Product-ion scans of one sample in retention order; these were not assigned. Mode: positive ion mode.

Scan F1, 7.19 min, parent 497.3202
85.1017; 0.7
89.0616; 0.9
133.0865; 0.7
277.0974; 0.8
385.1747; 0.8
415.1808; 0.8
494.3102; 2.5
494.8099; 2.3
495.3064; 1.0
497.3192; 100.0

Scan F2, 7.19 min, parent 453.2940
73.0304; 1.2
89.0614; 3.9
133.0876; 2.2
349.1730; 1.2
450.2863; 6.5
450.7850; 5.6
453.2923; 100.0

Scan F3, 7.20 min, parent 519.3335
85.1032; 1.3
133.0855; 2.5
516.3225; 2.4
516.8181; 1.4
517.3704; 37.6
519.3321; 100.0

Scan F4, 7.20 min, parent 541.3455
89.0596; 1.3
102.0676; 0.7
133.0865; 1.1
538.3387; 1.8
538.8439; 1.2
539.3281; 0.8
541.3459; 100.0

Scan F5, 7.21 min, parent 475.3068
233.0692; 1.4
472.2964; 4.9
472.8013; 4.2
473.3451; 40.1
475.3065; 100.0

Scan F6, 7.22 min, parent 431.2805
89.0592; 2.8
133.0862; 4.6
233.0698; 2.9
428.2701; 8.1
428.7734; 15.5
429.3204; 89.6
431.2803; 100.0

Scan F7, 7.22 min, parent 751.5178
751.5170; 100.0

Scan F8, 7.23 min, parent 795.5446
795.5436; 100.0

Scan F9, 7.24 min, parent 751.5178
751.5178; 100.0

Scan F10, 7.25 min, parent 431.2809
89.0621; 4.2
189.0434; 1.4
233.0722; 2.1
259.0883; 1.7
277.0982; 2.0
311.2948; 1.8
406.2572; 1.6
428.2751; 4.6
428.7725; 7.0
429.2726; 3.8
429.3179; 16.7
431.2786; 100.0

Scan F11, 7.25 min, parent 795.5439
795.5439; 100.0

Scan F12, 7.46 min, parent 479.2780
137.0000; 38.9
147.0198; 3.8
173.0015; 8.5
175.0150; 3.8
191.0122; 17.7
193.0611; 4.1
200.9939; 9.0
219.0064; 100.0
220.0102; 8.2
237.0148; 9.1
275.0680; 13.0
293.0829; 7.0
349.1416; 6.7
477.3220; 6.9

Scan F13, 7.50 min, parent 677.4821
337.1039; 0.7
365.1479; 0.9
675.4034; 0.9
675.4484; 1.3
677.4804; 100.0

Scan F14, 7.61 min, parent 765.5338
763.4213; 1.2
765.5328; 100.0

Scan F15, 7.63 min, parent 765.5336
765.4262; 1.8
765.5331; 100.0

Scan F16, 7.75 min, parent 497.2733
367.1397; 4.7
395.2030; 2.9
423.2023; 3.8
441.2077; 12.7
442.2147; 3.4
497.2717; 100.0

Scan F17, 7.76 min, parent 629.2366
261.1112; 27.5
409.1272; 25.5
410.1181; 5.5
507.1994; 18.1
508.2106; 5.6
629.2354; 100.0

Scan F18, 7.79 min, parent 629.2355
243.0978; 3.5
261.1106; 31.4
262.1132; 6.6
287.0893; 5.3
409.1252; 25.9
410.1317; 4.8
507.2020; 12.6
508.2097; 3.1
626.3940; 2.9
626.6701; 3.7
629.2375; 100.0

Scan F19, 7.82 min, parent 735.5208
732.4856; 2.8
733.4743; 2.6
735.5251; 100.0

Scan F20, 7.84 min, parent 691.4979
622.0392; 1.9
689.4481; 2.6
691.4972; 100.0

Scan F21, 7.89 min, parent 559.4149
557.3990; 3.6
559.4167; 100.0

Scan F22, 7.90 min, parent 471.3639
366.2910; 4.9
383.3309; 4.3
423.3416; 4.3
453.3385; 26.0
454.3397; 4.1
471.3656; 100.0

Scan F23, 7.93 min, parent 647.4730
337.1074; 20.2
644.0137; 4.4
644.4518; 7.7
645.4113; 5.3
647.4673; 100.0

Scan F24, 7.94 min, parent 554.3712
551.6573; 4.0
554.3738; 100.0

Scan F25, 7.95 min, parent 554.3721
554.3717; 100.0

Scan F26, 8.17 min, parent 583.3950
558.0179; 6.0
583.3911; 100.0

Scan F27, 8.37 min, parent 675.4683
365.1331; 4.3
672.4322; 14.6
672.4764; 7.1
672.9296; 7.8
673.4412; 8.0
675.4688; 100.0

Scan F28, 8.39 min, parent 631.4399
80.9487; 3.2
335.2234; 3.3
629.4556; 4.3
631.4405; 100.0

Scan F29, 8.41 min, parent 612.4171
179.0670; 3.7
209.0576; 4.2
317.1720; 3.8
609.3438; 22.6
610.3438; 10.6
612.4122; 100.0

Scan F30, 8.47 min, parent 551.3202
449.2542; 10.4
451.2669; 9.7
477.2460; 16.1
478.2501; 4.7
493.2388; 3.0
495.2553; 6.4
549.3015; 5.3
551.3205; 100.0

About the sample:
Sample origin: Homo sapiens
MS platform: maXis
This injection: treatment: before probiotic supplement; method: C18 RP-UHPLC, positive, Bruker maXis Impact; material: vaginal swab; clinical group: pregnant
Dataset: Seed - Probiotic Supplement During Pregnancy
